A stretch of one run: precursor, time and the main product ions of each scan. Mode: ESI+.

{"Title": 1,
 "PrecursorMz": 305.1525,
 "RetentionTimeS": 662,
 "mz": [97.0619, 107.0844, 109.0986, 113.0570, 115.0726, 123.0797, 137.0929, 247.0927, 303.1357, 305.1532],
 "intensity": [12, 6, 7, 6, 6, 14, 7, 11, 17, 100]}

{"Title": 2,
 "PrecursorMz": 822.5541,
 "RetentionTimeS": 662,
 "mz": [115.0739, 117.0896, 123.0400, 137.0556, 175.1289, 197.0753, 820.2861, 820.5311, 820.7843, 822.5526],
 "intensity": [9, 12, 9, 9, 11, 9, 12, 15, 9, 100]}

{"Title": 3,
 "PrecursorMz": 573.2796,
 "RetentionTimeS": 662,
 "mz": [97.0637, 123.0398, 123.0792, 124.0846, 137.0557, 181.0811, 197.0770, 209.0751, 329.1533, 571.4945],
 "intensity": [43, 84, 66, 62, 45, 40, 58, 43, 72, 100]}

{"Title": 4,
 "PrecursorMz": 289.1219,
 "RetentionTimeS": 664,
 "mz": [95.0833, 97.0641, 101.0594, 105.0680, 121.0998, 123.0791, 137.0947, 153.0873, 287.1043, 289.1219],
 "intensity": [5, 9, 5, 5, 9, 16, 7, 6, 12, 100]}

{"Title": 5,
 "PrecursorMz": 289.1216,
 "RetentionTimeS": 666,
 "mz": [81.0693, 95.0851, 97.0628, 107.0821, 109.0622, 111.0802, 121.0991, 123.0786, 287.1037, 289.1217],
 "intensity": [7, 8, 10, 7, 8, 6, 8, 20, 7, 100]}

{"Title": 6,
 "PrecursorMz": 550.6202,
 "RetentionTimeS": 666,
 "mz": [109.0996, 123.0402, 123.0780, 124.0844, 137.0947, 151.1457, 169.0846, 181.0839, 295.1094, 550.6202],
 "intensity": [4, 7, 11, 5, 6, 5, 4, 4, 4, 100]}

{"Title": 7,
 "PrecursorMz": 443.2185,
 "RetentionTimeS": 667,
 "mz": [101.0582, 123.0404, 123.0778, 124.0851, 137.0939, 179.1032, 183.0599, 195.0961, 197.0752, 237.1038],
 "intensity": [21, 45, 58, 100, 22, 22, 23, 24, 22, 22]}

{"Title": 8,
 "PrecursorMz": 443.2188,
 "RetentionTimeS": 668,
 "mz": [97.0634, 121.0992, 123.0402, 123.0778, 124.0847, 137.0943, 183.0609, 197.0747, 209.0752, 255.1153],
 "intensity": [30, 33, 35, 79, 100, 30, 30, 33, 29, 32]}

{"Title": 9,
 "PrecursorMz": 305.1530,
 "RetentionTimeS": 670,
 "mz": [107.0844, 109.0635, 115.0744, 119.0822, 123.0784, 137.0937, 169.0819, 249.1096, 303.1396, 305.1530],
 "intensity": [5, 6, 6, 5, 9, 5, 5, 14, 18, 100]}

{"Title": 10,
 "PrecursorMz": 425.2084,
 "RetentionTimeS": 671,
 "mz": [97.0624, 99.0435, 123.0393, 123.0785, 124.0849, 179.0649, 193.0788, 195.0963, 223.0901, 237.1045],
 "intensity": [20, 28, 44, 35, 100, 25, 20, 22, 21, 51]}

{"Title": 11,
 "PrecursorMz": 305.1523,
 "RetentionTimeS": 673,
 "mz": [97.0635, 105.0672, 109.0638, 115.0718, 119.0855, 123.0782, 169.0829, 247.0871, 303.1357, 305.1535],
 "intensity": [11, 5, 7, 8, 6, 10, 10, 7, 20, 100]}

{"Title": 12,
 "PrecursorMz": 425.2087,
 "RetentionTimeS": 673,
 "mz": [97.0640, 123.0395, 123.0777, 124.0850, 137.0533, 137.0939, 223.0905, 235.1262, 237.1080, 295.1500],
 "intensity": [24, 44, 61, 100, 23, 19, 23, 25, 24, 18]}

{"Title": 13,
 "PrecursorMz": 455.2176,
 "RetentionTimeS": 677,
 "mz": [95.0834, 121.0996, 123.0405, 123.0789, 124.0846, 137.0942, 193.0813, 209.0759, 237.1055, 267.1162],
 "intensity": [26, 23, 41, 85, 100, 27, 27, 35, 28, 29]}

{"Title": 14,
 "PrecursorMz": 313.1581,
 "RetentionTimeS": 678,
 "mz": [95.0854, 97.0639, 107.0843, 109.0624, 109.0988, 111.0433, 121.0993, 123.0783, 181.0800, 183.0605],
 "intensity": [17, 28, 18, 19, 23, 22, 34, 100, 53, 23]}

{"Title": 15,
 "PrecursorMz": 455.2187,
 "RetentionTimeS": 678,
 "mz": [121.1008, 123.0392, 123.0784, 123.1153, 124.0852, 137.0948, 181.0811, 195.0951, 197.0733, 267.1158],
 "intensity": [27, 47, 69, 27, 100, 32, 42, 28, 28, 30]}

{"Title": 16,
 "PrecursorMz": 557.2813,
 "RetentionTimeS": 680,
 "mz": [97.0627, 123.0398, 123.0794, 124.0840, 137.0560, 137.0918, 139.0712, 181.0800, 237.1076, 255.1192],
 "intensity": [42, 62, 50, 100, 39, 39, 40, 48, 45, 38]}

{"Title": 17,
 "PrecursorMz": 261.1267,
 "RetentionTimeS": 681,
 "mz": [73.0655, 95.0843, 97.0633, 109.1000, 119.0813, 123.0783, 159.1130, 171.1181, 259.1116, 261.1257],
 "intensity": [4, 4, 5, 4, 4, 10, 5, 5, 17, 100]}

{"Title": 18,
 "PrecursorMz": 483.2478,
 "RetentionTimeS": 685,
 "mz": [109.0997, 123.0403, 123.0786, 124.0848, 137.0940, 181.0796, 195.0958, 209.0725, 237.1067, 481.2638],
 "intensity": [15, 20, 31, 100, 16, 22, 16, 15, 21, 14]}

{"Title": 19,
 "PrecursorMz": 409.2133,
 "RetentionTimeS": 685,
 "mz": [97.0641, 123.0404, 123.0775, 123.1147, 124.0837, 137.0935, 181.0822, 237.1066, 407.2306, 409.2122],
 "intensity": [31, 21, 64, 25, 100, 30, 21, 22, 23, 23]}

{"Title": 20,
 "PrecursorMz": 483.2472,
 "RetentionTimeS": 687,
 "mz": [95.0840, 123.0387, 123.0791, 124.0838, 137.0947, 179.1030, 181.0808, 223.0903, 235.1273, 237.1057],
 "intensity": [16, 18, 42, 100, 14, 15, 22, 23, 16, 32]}

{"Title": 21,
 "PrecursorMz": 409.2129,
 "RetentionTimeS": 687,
 "mz": [123.0781, 124.0850, 137.0925, 193.0802, 195.0984, 237.1070, 277.1361, 291.1543, 407.1939, 409.2107],
 "intensity": [39, 100, 17, 16, 14, 25, 15, 15, 16, 40]}

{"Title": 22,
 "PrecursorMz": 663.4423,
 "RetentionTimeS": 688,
 "mz": [123.0392, 383.1364, 439.1978, 495.2581, 496.2612, 551.3187, 552.3211, 607.3802, 608.3853, 663.4426],
 "intensity": [11, 12, 37, 100, 35, 64, 23, 28, 16, 14]}

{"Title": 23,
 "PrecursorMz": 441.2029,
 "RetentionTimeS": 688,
 "mz": [109.0996, 123.0407, 123.0781, 124.0844, 137.0935, 181.0818, 183.0590, 197.0753, 209.0756, 255.1158],
 "intensity": [34, 23, 69, 100, 22, 21, 27, 24, 26, 25]}

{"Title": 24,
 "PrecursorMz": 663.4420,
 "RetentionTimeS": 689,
 "mz": [383.1343, 439.1956, 440.1986, 495.2574, 496.2602, 551.3184, 552.3205, 607.3801, 608.3841, 663.4417],
 "intensity": [9, 36, 7, 100, 33, 63, 23, 34, 15, 14]}

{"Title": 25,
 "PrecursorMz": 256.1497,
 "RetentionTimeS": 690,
 "mz": [95.0840, 97.0637, 109.0990, 111.0780, 123.0781, 137.0934, 138.0954, 139.0725, 161.0921, 179.1026],
 "intensity": [14, 11, 13, 10, 22, 100, 9, 21, 12, 31]}

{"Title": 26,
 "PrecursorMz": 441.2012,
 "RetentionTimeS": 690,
 "mz": [97.0631, 109.0989, 123.0397, 123.0781, 124.0848, 137.0532, 137.0935, 179.1021, 197.0760, 237.1043],
 "intensity": [29, 39, 43, 55, 100, 24, 31, 22, 22, 36]}

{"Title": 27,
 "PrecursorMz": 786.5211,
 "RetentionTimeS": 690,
 "mz": [124.0846, 125.0865, 495.2574, 496.2594, 551.3198, 552.3223, 607.3797, 608.3862, 663.4421, 664.4464],
 "intensity": [100, 10, 48, 13, 48, 20, 61, 23, 53, 28]}

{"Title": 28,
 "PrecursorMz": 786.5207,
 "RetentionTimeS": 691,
 "mz": [124.0844, 125.0891, 495.2579, 496.2595, 551.3195, 552.3253, 607.3789, 608.3831, 663.4424, 664.4453],
 "intensity": [100, 9, 32, 17, 45, 17, 43, 21, 38, 19]}

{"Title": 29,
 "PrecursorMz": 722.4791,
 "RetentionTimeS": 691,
 "mz": [439.1979, 495.2574, 496.2606, 551.3196, 552.3222, 607.3809, 608.3842, 663.4427, 664.4445, 685.4265],
 "intensity": [16, 91, 32, 100, 42, 86, 35, 59, 28, 26]}

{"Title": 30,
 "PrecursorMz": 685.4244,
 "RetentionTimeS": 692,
 "mz": [123.0397, 123.0783, 124.0847, 181.0812, 209.0762, 237.1053, 255.1151, 325.1560, 329.1521, 685.4243],
 "intensity": [9, 6, 5, 6, 5, 5, 7, 6, 6, 100]}

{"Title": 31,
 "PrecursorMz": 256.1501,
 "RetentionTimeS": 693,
 "mz": [93.0689, 95.0841, 97.0632, 107.0838, 109.0616, 109.0991, 122.0707, 123.0783, 137.0938, 139.0735],
 "intensity": [9, 9, 15, 9, 9, 23, 9, 26, 100, 24]}

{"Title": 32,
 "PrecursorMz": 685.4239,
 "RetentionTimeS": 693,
 "mz": [123.0397, 123.0795, 124.0842, 137.0552, 181.0800, 195.0960, 209.0747, 255.1152, 329.1502, 685.4234],
 "intensity": [10, 9, 8, 8, 10, 8, 9, 11, 11, 100]}

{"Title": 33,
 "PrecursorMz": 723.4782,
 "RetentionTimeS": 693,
 "mz": [439.1961, 495.2579, 496.2616, 551.3196, 552.3243, 607.3806, 608.3839, 663.4431, 664.4440, 685.4225],
 "intensity": [17, 84, 24, 100, 38, 85, 31, 46, 24, 34]}

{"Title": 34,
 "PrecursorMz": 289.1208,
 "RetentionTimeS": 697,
 "mz": [93.0714, 95.0843, 97.0612, 111.0801, 113.0560, 121.0991, 123.0774, 137.0959, 287.1361, 289.1200],
 "intensity": [6, 7, 8, 6, 5, 6, 12, 10, 6, 100]}

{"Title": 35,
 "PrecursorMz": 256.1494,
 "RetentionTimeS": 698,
 "mz": [95.0838, 97.0627, 98.0591, 109.0990, 122.0691, 123.0760, 137.0932, 139.0720, 179.1015, 256.1462],
 "intensity": [18, 10, 9, 24, 9, 20, 100, 20, 17, 8]}

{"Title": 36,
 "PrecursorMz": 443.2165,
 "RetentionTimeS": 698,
 "mz": [97.0622, 123.0406, 123.0769, 124.0840, 137.0933, 183.0590, 195.0957, 197.0738, 235.1247, 255.1151],
 "intensity": [34, 24, 87, 100, 34, 26, 25, 28, 30, 44]}

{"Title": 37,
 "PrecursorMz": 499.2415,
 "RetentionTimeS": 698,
 "mz": [123.0384, 123.0783, 124.0841, 137.0549, 179.1030, 181.0816, 197.0754, 223.0886, 237.1051, 255.1170],
 "intensity": [49, 62, 100, 32, 34, 32, 40, 30, 34, 40]}

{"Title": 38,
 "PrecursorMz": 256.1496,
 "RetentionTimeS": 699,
 "mz": [95.0835, 97.0630, 107.0830, 109.0987, 121.0983, 122.0717, 123.0776, 137.0936, 139.0710, 179.1032],
 "intensity": [20, 9, 9, 18, 8, 10, 19, 100, 23, 8]}

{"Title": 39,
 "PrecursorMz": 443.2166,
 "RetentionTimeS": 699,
 "mz": [97.0629, 123.0391, 123.0784, 124.0842, 137.0921, 181.0791, 195.0981, 197.0733, 237.1040, 255.1146],
 "intensity": [33, 26, 66, 100, 31, 34, 31, 30, 32, 35]}

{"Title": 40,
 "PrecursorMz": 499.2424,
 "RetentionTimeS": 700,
 "mz": [123.0372, 123.0778, 124.0835, 137.0546, 137.0928, 169.0812, 179.1009, 181.0805, 209.0729, 237.1032],
 "intensity": [45, 51, 100, 26, 37, 24, 25, 38, 37, 28]}

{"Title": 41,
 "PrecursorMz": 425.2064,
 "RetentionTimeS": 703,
 "mz": [121.0990, 123.0398, 123.0780, 124.0843, 137.0934, 177.0845, 193.0797, 235.1266, 237.1053, 295.1444],
 "intensity": [33, 22, 49, 100, 18, 25, 19, 18, 35, 25]}

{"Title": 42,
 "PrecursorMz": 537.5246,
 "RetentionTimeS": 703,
 "mz": [123.0776, 124.0836, 181.0791, 237.1055, 281.2896, 282.2739, 283.2773, 299.3004, 300.3013, 537.5227],
 "intensity": [5, 4, 3, 2, 14, 100, 18, 19, 4, 3]}

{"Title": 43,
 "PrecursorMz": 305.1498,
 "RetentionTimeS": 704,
 "mz": [97.0622, 119.0830, 121.0978, 123.0775, 131.0823, 133.0992, 169.0837, 247.0891, 303.1298, 305.1501],
 "intensity": [7, 7, 5, 12, 7, 5, 13, 5, 15, 100]}

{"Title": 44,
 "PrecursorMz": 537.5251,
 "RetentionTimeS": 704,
 "mz": [123.0399, 123.0789, 124.0834, 281.2900, 282.2738, 283.2771, 299.2995, 300.3028, 537.5255],
 "intensity": [2, 2, 4, 14, 100, 19, 17, 4, 3]}

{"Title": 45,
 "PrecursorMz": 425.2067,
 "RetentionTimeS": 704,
 "mz": [97.0640, 109.0977, 123.0384, 123.0783, 124.0842, 179.0641, 195.0952, 237.1071, 295.1434, 423.2269],
 "intensity": [17, 20, 27, 53, 100, 19, 23, 25, 18, 23]}

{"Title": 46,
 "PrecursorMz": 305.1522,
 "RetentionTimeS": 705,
 "mz": [99.0453, 109.0633, 111.0425, 123.0774, 137.0917, 139.1069, 169.0849, 249.1103, 303.1369, 305.1511],
 "intensity": [5, 5, 4, 8, 5, 5, 10, 5, 19, 100]}

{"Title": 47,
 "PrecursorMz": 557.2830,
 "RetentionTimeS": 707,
 "mz": [123.0390, 123.0786, 124.0841, 137.0540, 169.0818, 181.0814, 195.0943, 197.0749, 237.1043, 555.2644],
 "intensity": [62, 60, 100, 57, 46, 84, 57, 49, 44, 52]}

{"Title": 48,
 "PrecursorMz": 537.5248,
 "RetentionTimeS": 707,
 "mz": [124.0841, 281.2902, 282.2738, 283.2771, 284.2794, 299.2997, 300.3026],
 "intensity": [2, 16, 100, 23, 2, 16, 4]}

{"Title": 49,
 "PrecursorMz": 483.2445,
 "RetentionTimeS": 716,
 "mz": [123.0397, 123.0771, 124.0846, 181.0795, 195.0949, 209.0742, 223.0880, 235.1244, 237.1033, 481.2604],
 "intensity": [71, 44, 100, 43, 35, 50, 26, 48, 47, 28]}

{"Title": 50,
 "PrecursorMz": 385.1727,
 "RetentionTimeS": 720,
 "mz": [123.0387, 123.0776, 139.0691, 179.0630, 181.0779, 183.0582, 195.0949, 197.0737, 253.0963, 255.1130],
 "intensity": [82, 29, 20, 27, 31, 33, 26, 24, 21, 100]}

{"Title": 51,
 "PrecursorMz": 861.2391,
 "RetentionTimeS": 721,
 "mz": [157.1175, 181.0800, 197.0741, 209.0719, 237.1016, 255.1131, 399.1901, 441.1968, 859.5490, 861.2375],
 "intensity": [6, 6, 10, 6, 6, 7, 5, 5, 5, 100]}

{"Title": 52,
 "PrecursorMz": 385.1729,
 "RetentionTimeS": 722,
 "mz": [121.0596, 123.0377, 125.0184, 137.0531, 181.0793, 183.0573, 197.0716, 237.1034, 255.1133, 385.1723],
 "intensity": [23, 39, 15, 18, 28, 42, 20, 17, 100, 16]}

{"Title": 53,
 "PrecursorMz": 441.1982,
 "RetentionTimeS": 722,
 "mz": [123.0379, 137.0530, 179.1003, 181.0789, 193.0770, 209.0731, 237.1027, 251.1163, 255.1124, 311.1388],
 "intensity": [100, 32, 33, 37, 41, 37, 46, 31, 31, 32]}

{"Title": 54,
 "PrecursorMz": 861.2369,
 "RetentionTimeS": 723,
 "mz": [123.0383, 137.0532, 181.0774, 193.0797, 197.0731, 209.0719, 267.1157, 425.2016, 443.2105, 861.2374],
 "intensity": [14, 5, 7, 5, 9, 6, 6, 5, 6, 100]}

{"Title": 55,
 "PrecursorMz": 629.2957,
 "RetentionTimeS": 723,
 "mz": [123.0383, 137.0529, 181.0778, 183.0585, 197.0712, 209.0731, 237.1030, 255.1135, 325.1520, 329.1485],
 "intensity": [80, 46, 39, 35, 36, 47, 50, 47, 38, 100]}

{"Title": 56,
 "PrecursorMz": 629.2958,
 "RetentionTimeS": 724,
 "mz": [123.0374, 137.0535, 181.0777, 209.0714, 237.1014, 255.1121, 311.1374, 313.1528, 323.1365, 329.1473],
 "intensity": [59, 64, 54, 45, 47, 76, 44, 42, 53, 100]}

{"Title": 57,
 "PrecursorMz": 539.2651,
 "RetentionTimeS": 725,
 "mz": [123.0384, 181.0769, 195.0939, 197.0709, 209.0715, 251.1200, 282.2719, 283.2726, 299.2967, 537.2469],
 "intensity": [42, 32, 28, 22, 28, 21, 100, 28, 28, 26]}

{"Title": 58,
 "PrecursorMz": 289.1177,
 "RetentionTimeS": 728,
 "mz": [93.0681, 123.0776, 123.1139, 137.0918, 155.0625, 287.1074, 289.1172],
 "intensity": [4, 6, 4, 4, 4, 5, 100]}

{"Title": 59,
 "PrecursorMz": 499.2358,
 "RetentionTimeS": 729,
 "mz": [121.0588, 123.0380, 123.0760, 181.0783, 193.0777, 197.0714, 209.0712, 237.1036, 255.1145, 295.1415],
 "intensity": [30, 100, 30, 78, 32, 29, 34, 62, 50, 30]}

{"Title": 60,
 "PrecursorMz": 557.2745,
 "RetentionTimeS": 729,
 "mz": [123.0376, 137.0540, 179.0631, 181.0769, 195.0912, 197.0723, 237.1022, 255.1138, 313.1527, 557.2788],
 "intensity": [100, 40, 42, 72, 43, 46, 63, 42, 46, 46]}

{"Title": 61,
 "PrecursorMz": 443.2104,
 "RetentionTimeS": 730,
 "mz": [123.0375, 179.0611, 181.0775, 183.0562, 197.0721, 209.0718, 223.0886, 237.1003, 255.1129, 443.2093],
 "intensity": [100, 26, 45, 29, 65, 47, 35, 44, 50, 34]}

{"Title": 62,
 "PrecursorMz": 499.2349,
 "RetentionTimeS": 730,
 "mz": [123.0372, 137.0536, 181.0780, 195.0934, 197.0722, 209.0715, 235.1222, 237.1013, 251.1172, 255.1109],
 "intensity": [100, 52, 99, 71, 57, 66, 44, 56, 60, 61]}

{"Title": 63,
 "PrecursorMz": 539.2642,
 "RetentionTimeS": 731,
 "mz": [123.0374, 181.0776, 195.0925, 197.0719, 209.0718, 237.1013, 282.2698, 295.1055, 295.1416, 351.1656],
 "intensity": [78, 75, 47, 33, 38, 45, 100, 34, 52, 36]}

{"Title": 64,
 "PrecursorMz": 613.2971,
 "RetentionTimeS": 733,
 "mz": [123.0385, 137.0534, 181.0769, 193.0760, 197.0724, 237.1021, 255.1130, 311.1386, 329.1460, 341.1429],
 "intensity": [70, 44, 50, 43, 50, 50, 50, 46, 100, 42]}

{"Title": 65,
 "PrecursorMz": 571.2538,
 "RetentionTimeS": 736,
 "mz": [123.0366, 137.0516, 181.0764, 195.0916, 197.0728, 209.0713, 255.1110, 311.1363, 313.1545, 329.1465],
 "intensity": [98, 50, 61, 34, 49, 57, 48, 45, 55, 100]}

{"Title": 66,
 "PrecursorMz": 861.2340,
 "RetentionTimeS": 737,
 "mz": [123.0377, 137.0524, 195.0932, 197.0708, 209.0710, 211.0883, 237.1034, 255.1121, 459.2032, 861.2325],
 "intensity": [6, 4, 3, 4, 4, 3, 3, 6, 3, 100]}

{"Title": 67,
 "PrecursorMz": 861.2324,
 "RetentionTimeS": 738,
 "mz": [123.0377, 181.0792, 195.0924, 197.0722, 209.0708, 223.0853, 237.1010, 267.1122, 489.2167, 861.2318],
 "intensity": [5, 4, 4, 5, 3, 3, 4, 3, 3, 100]}

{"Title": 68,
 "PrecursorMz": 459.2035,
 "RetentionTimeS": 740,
 "mz": [123.0377, 137.0518, 165.0461, 181.0769, 183.0557, 193.0763, 197.0718, 251.1159, 255.1115, 269.1275],
 "intensity": [100, 27, 19, 40, 28, 23, 54, 20, 51, 22]}

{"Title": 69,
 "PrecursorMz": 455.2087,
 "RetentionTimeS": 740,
 "mz": [123.0373, 137.0532, 181.0768, 193.0755, 197.0709, 209.0704, 235.1213, 251.1154, 267.1096, 325.1498],
 "intensity": [100, 32, 50, 34, 60, 87, 42, 44, 46, 36]}

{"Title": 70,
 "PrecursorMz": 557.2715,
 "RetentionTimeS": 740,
 "mz": [123.0375, 137.0527, 181.0764, 195.0904, 197.0710, 209.0702, 223.0861, 253.0958, 255.1130, 329.1432],
 "intensity": [100, 57, 70, 63, 46, 51, 42, 43, 58, 42]}

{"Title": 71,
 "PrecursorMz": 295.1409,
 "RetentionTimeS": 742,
 "mz": [123.0370, 123.0749, 163.0653, 179.0610, 180.0669, 195.0930, 235.0867, 237.1012, 293.1249, 295.1431],
 "intensity": [13, 10, 10, 100, 11, 26, 15, 71, 20, 30]}

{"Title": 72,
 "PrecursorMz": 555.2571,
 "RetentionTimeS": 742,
 "mz": [123.0373, 137.0519, 181.0766, 193.0771, 195.0922, 197.0711, 209.0704, 237.1028, 295.1398, 552.6145],
 "intensity": [100, 59, 94, 57, 50, 57, 55, 66, 56, 58]}

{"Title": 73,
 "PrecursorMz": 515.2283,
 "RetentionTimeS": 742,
 "mz": [123.0367, 137.0527, 181.0752, 195.0912, 197.0728, 209.0698, 237.1024, 255.1117, 267.1103, 295.1402],
 "intensity": [100, 31, 57, 38, 35, 50, 43, 43, 32, 31]}

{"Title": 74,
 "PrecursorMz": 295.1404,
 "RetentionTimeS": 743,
 "mz": [123.0371, 179.0598, 183.0551, 195.0938, 207.0907, 221.1065, 235.0870, 237.1002, 293.1273, 295.1369],
 "intensity": [14, 67, 10, 17, 9, 9, 15, 100, 24, 25]}

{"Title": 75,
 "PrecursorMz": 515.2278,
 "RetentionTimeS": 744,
 "mz": [123.0367, 137.0519, 181.0766, 195.0913, 197.0720, 209.0691, 237.1011, 255.1113, 267.1104, 513.2501],
 "intensity": [100, 60, 65, 33, 46, 44, 43, 58, 39, 52]}

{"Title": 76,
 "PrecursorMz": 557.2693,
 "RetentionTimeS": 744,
 "mz": [123.0369, 181.0765, 193.0763, 195.0916, 197.0708, 209.0715, 237.1005, 255.1125, 311.1358, 555.2546],
 "intensity": [100, 62, 48, 51, 52, 50, 51, 59, 62, 46]}

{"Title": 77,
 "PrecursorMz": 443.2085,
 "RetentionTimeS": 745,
 "mz": [123.0366, 179.0611, 181.0776, 195.0895, 197.0714, 209.0699, 223.0864, 237.0995, 251.1152, 255.1094],
 "intensity": [100, 29, 48, 29, 44, 40, 32, 42, 27, 47]}

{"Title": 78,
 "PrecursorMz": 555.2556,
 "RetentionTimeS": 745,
 "mz": [123.0371, 137.0523, 181.0766, 195.0908, 197.0712, 209.0708, 237.1016, 251.1166, 295.1402, 552.6140],
 "intensity": [100, 53, 99, 56, 52, 76, 79, 46, 70, 87]}

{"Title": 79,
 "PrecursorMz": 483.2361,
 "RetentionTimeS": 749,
 "mz": [123.0372, 137.0507, 179.0596, 181.0770, 193.0762, 209.0694, 223.0843, 237.1010, 251.1139, 295.1374],
 "intensity": [100, 49, 38, 38, 38, 56, 48, 69, 39, 36]}

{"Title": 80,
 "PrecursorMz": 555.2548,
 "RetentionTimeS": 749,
 "mz": [123.0368, 137.0520, 179.0981, 181.0770, 195.0906, 197.0689, 237.0995, 255.1087, 295.1383, 552.6138],
 "intensity": [100, 59, 47, 77, 58, 47, 62, 55, 50, 68]}

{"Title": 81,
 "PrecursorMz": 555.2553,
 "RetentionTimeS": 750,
 "mz": [123.0364, 137.0521, 181.0766, 197.0699, 209.0700, 237.0997, 251.1183, 255.1103, 311.1359, 552.6113],
 "intensity": [100, 48, 69, 44, 57, 66, 43, 53, 45, 62]}

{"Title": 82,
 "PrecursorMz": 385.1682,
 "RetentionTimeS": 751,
 "mz": [95.0433, 121.0577, 123.0364, 137.0517, 181.0782, 183.0552, 197.0703, 237.0997, 255.1098, 385.1664],
 "intensity": [20, 23, 66, 23, 45, 71, 31, 28, 100, 24]}

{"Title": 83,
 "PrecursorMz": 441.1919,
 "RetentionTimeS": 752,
 "mz": [123.0367, 137.0507, 181.0765, 193.0771, 197.0706, 209.0699, 235.1216, 237.1012, 255.1104, 439.2127],
 "intensity": [100, 40, 71, 50, 49, 67, 55, 70, 56, 46]}

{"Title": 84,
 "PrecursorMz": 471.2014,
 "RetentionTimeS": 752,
 "mz": [123.0367, 181.0767, 197.0711, 209.0702, 223.0860, 237.1358, 255.1108, 267.1125, 283.1031, 469.2222],
 "intensity": [55, 43, 48, 100, 40, 31, 29, 50, 35, 30]}

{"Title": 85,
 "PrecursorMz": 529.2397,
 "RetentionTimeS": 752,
 "mz": [123.0369, 137.0525, 181.0759, 197.0716, 209.0692, 223.0861, 237.1008, 255.1100, 267.1089, 283.1032],
 "intensity": [100, 50, 56, 41, 45, 52, 47, 51, 42, 38]}

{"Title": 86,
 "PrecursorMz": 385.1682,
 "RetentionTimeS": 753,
 "mz": [121.0567, 123.0365, 125.0177, 179.0613, 181.0769, 183.0561, 195.0901, 197.0696, 223.0850, 255.1095],
 "intensity": [20, 59, 15, 21, 21, 56, 20, 21, 26, 100]}

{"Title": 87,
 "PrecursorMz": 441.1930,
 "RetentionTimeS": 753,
 "mz": [123.0376, 137.0518, 181.0775, 193.0767, 195.0925, 197.0700, 209.0712, 237.1008, 255.1107, 439.2141],
 "intensity": [100, 43, 63, 52, 39, 52, 56, 65, 57, 47]}

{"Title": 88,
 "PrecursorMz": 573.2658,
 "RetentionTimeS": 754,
 "mz": [123.0363, 137.0518, 181.0773, 195.0930, 197.0710, 209.0712, 237.0989, 255.1101, 313.1500, 329.1454],
 "intensity": [90, 48, 88, 43, 90, 53, 48, 59, 43, 100]}

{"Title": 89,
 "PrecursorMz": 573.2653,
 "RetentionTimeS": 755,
 "mz": [123.0362, 137.0526, 181.0762, 195.0918, 197.0725, 209.0705, 237.1003, 255.1090, 295.1389, 329.1452],
 "intensity": [100, 43, 85, 38, 64, 44, 50, 55, 41, 76]}

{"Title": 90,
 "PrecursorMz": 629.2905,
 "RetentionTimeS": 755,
 "mz": [123.0373, 181.0766, 197.0711, 209.0705, 237.1009, 255.1111, 313.1496, 323.1351, 325.1500, 329.1443],
 "intensity": [67, 58, 62, 46, 46, 44, 35, 34, 39, 100]}

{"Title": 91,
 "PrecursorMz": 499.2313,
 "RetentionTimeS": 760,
 "mz": [123.0362, 137.0512, 181.0771, 193.0746, 195.0925, 197.0699, 209.0696, 237.1000, 255.1121, 295.1395],
 "intensity": [100, 60, 87, 52, 50, 49, 56, 83, 75, 46]}

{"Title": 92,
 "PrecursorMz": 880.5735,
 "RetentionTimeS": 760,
 "mz": [123.0366, 209.0703, 443.2095, 455.2102, 877.5676, 877.8055, 878.0586, 878.3077, 878.5546, 880.5729],
 "intensity": [10, 5, 6, 5, 6, 10, 15, 12, 7, 100]}

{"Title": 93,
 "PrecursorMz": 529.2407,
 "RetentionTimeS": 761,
 "mz": [123.0366, 137.0518, 181.0771, 195.0921, 197.0707, 209.0699, 223.0853, 255.1112, 267.1082, 283.1035],
 "intensity": [100, 52, 64, 47, 58, 89, 32, 33, 46, 31]}

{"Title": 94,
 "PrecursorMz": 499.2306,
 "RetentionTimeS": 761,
 "mz": [123.0375, 137.0510, 181.0753, 195.0916, 209.0699, 223.0856, 235.1219, 237.1001, 255.1098, 295.1419],
 "intensity": [100, 61, 69, 54, 66, 50, 48, 77, 81, 49]}

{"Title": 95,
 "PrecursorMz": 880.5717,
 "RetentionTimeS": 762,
 "mz": [123.0377, 181.0751, 209.0686, 877.5569, 877.8050, 878.0617, 878.3064, 878.5603, 878.7987, 880.5732],
 "intensity": [5, 5, 5, 9, 10, 17, 9, 9, 6, 100]}

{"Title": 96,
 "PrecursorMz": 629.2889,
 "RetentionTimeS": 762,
 "mz": [123.0378, 137.0510, 181.0765, 195.0921, 197.0700, 209.0705, 255.1126, 313.1505, 323.1356, 329.1439],
 "intensity": [70, 63, 64, 55, 71, 57, 52, 53, 56, 100]}

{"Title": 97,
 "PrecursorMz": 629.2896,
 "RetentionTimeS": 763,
 "mz": [123.0365, 137.0517, 181.0764, 195.0890, 197.0706, 209.0711, 255.1100, 313.1512, 329.1439, 341.1450],
 "intensity": [61, 46, 62, 37, 46, 65, 42, 35, 100, 42]}

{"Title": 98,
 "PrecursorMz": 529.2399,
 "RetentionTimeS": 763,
 "mz": [123.0366, 137.0518, 181.0767, 197.0702, 209.0707, 255.1095, 267.1095, 269.1241, 283.1041, 529.2425],
 "intensity": [100, 36, 44, 40, 55, 34, 49, 30, 35, 39]}

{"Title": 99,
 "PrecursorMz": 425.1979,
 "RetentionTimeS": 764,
 "mz": [123.0367, 179.0609, 181.0763, 193.0761, 209.0695, 223.0853, 237.1000, 255.1113, 295.1395, 423.2203],
 "intensity": [63, 53, 65, 54, 57, 48, 100, 44, 48, 56]}

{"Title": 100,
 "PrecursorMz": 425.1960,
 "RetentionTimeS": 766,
 "mz": [123.0370, 181.0755, 193.0748, 195.0909, 209.0698, 223.0850, 237.0993, 295.1384, 423.2164, 425.1952],
 "intensity": [100, 57, 37, 42, 51, 49, 70, 54, 35, 38]}

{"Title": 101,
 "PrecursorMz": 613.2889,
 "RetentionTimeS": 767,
 "mz": [123.0368, 137.0517, 181.0755, 195.0902, 209.0700, 237.0992, 255.1082, 311.1326, 329.1441, 613.2953],
 "intensity": [100, 51, 59, 69, 51, 69, 68, 50, 99, 50]}

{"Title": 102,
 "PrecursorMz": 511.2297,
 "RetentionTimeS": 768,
 "mz": [123.0362, 137.0519, 181.0750, 193.0751, 209.0707, 221.1061, 223.0862, 237.1011, 265.0946, 267.1083],
 "intensity": [100, 45, 84, 46, 70, 38, 37, 44, 37, 54]}

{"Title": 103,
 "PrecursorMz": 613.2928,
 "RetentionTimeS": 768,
 "mz": [123.0366, 137.0520, 181.0769, 195.0931, 197.0702, 209.0715, 237.1004, 251.1154, 255.1109, 329.1433],
 "intensity": [91, 42, 74, 50, 68, 68, 52, 44, 42, 100]}

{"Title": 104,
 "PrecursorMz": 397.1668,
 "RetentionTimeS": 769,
 "mz": [123.0362, 181.0755, 193.0755, 207.0891, 209.0690, 223.0847, 237.0994, 265.0939, 267.1082, 397.1649],
 "intensity": [53, 20, 22, 32, 100, 23, 21, 18, 28, 23]}

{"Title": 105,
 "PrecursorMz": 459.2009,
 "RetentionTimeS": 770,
 "mz": [123.0366, 137.0518, 165.0444, 181.0755, 183.0539, 195.0920, 197.0687, 255.1095, 269.1241, 329.1422],
 "intensity": [100, 53, 25, 54, 29, 22, 44, 67, 22, 32]}

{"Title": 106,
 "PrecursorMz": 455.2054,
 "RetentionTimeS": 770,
 "mz": [121.0576, 123.0369, 181.0764, 193.0758, 197.0690, 209.0693, 223.0843, 237.1005, 267.1093, 455.2037],
 "intensity": [34, 100, 33, 33, 44, 92, 35, 47, 44, 38]}

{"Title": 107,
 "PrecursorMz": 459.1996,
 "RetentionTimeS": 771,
 "mz": [123.0364, 137.0511, 181.0760, 183.0542, 195.0932, 197.0698, 237.1000, 251.1113, 255.1093, 269.1227],
 "intensity": [100, 51, 55, 52, 39, 61, 37, 40, 96, 35]}

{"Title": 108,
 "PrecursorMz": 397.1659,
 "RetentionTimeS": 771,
 "mz": [123.0364, 181.0755, 183.0546, 193.0750, 207.0888, 209.0691, 223.0843, 267.1095, 395.1866, 397.1661],
 "intensity": [57, 31, 27, 57, 37, 100, 32, 43, 28, 30]}

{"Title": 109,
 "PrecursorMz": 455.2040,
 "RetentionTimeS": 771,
 "mz": [123.0370, 137.0505, 179.0968, 181.0761, 193.0748, 195.0902, 209.0683, 237.0974, 267.1097, 325.1487],
 "intensity": [100, 33, 32, 48, 50, 35, 85, 38, 65, 36]}

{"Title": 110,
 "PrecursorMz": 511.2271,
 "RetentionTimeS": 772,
 "mz": [123.0362, 137.0520, 179.0962, 181.0758, 193.0746, 195.0904, 209.0697, 223.0830, 267.1095, 511.2264],
 "intensity": [100, 53, 47, 57, 49, 41, 76, 37, 56, 41]}

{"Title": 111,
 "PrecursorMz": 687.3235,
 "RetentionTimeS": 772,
 "mz": [123.0360, 137.0512, 181.0755, 195.0894, 197.0693, 255.1089, 329.1441, 385.1663, 387.1830, 685.4058],
 "intensity": [66, 61, 48, 46, 65, 84, 100, 65, 48, 48]}

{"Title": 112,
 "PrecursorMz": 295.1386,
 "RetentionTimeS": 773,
 "mz": [123.0374, 137.0525, 179.0602, 195.0920, 223.0853, 235.0838, 235.1206, 237.0995, 293.1258, 295.1393],
 "intensity": [17, 12, 92, 17, 11, 12, 13, 100, 26, 36]}

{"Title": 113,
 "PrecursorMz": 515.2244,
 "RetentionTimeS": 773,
 "mz": [123.0360, 137.0515, 181.0764, 193.0766, 195.0906, 197.0712, 209.0694, 223.0842, 237.0972, 255.1097],
 "intensity": [95, 65, 100, 53, 71, 61, 64, 55, 65, 82]}

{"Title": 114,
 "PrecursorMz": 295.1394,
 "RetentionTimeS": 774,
 "mz": [123.0377, 179.0609, 195.0917, 207.0901, 221.1047, 235.0879, 235.1197, 237.0991, 293.1234, 295.1377],
 "intensity": [12, 92, 34, 12, 12, 17, 12, 100, 21, 46]}

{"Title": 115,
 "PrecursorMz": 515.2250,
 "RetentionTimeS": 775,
 "mz": [123.0367, 137.0521, 181.0758, 183.0547, 195.0914, 197.0698, 209.0705, 237.0982, 255.1100, 513.2458],
 "intensity": [100, 40, 47, 40, 44, 46, 48, 62, 61, 52]}

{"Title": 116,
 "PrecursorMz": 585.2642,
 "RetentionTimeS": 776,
 "mz": [123.0362, 179.0616, 181.0762, 197.0696, 209.0695, 223.0851, 255.1099, 295.1394, 325.1494, 329.1454],
 "intensity": [76, 45, 67, 68, 67, 38, 50, 57, 44, 100]}

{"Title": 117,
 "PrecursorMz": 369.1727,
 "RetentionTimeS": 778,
 "mz": [123.0369, 163.0671, 179.0608, 181.0759, 183.0574, 209.0690, 223.0849, 237.0998, 367.1954, 369.1728],
 "intensity": [68, 33, 34, 51, 31, 76, 31, 100, 31, 42]}

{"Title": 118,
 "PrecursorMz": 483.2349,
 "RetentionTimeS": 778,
 "mz": [123.0364, 181.0766, 193.0766, 195.0903, 209.0699, 223.0836, 235.1205, 237.1013, 295.1406, 483.2368],
 "intensity": [100, 80, 49, 46, 79, 63, 49, 87, 50, 67]}

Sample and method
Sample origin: Homo sapiens
Acquired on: maXis
Extract: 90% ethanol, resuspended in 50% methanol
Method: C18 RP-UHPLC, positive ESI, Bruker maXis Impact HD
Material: feces (swab extract)
Data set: feeding study
Repository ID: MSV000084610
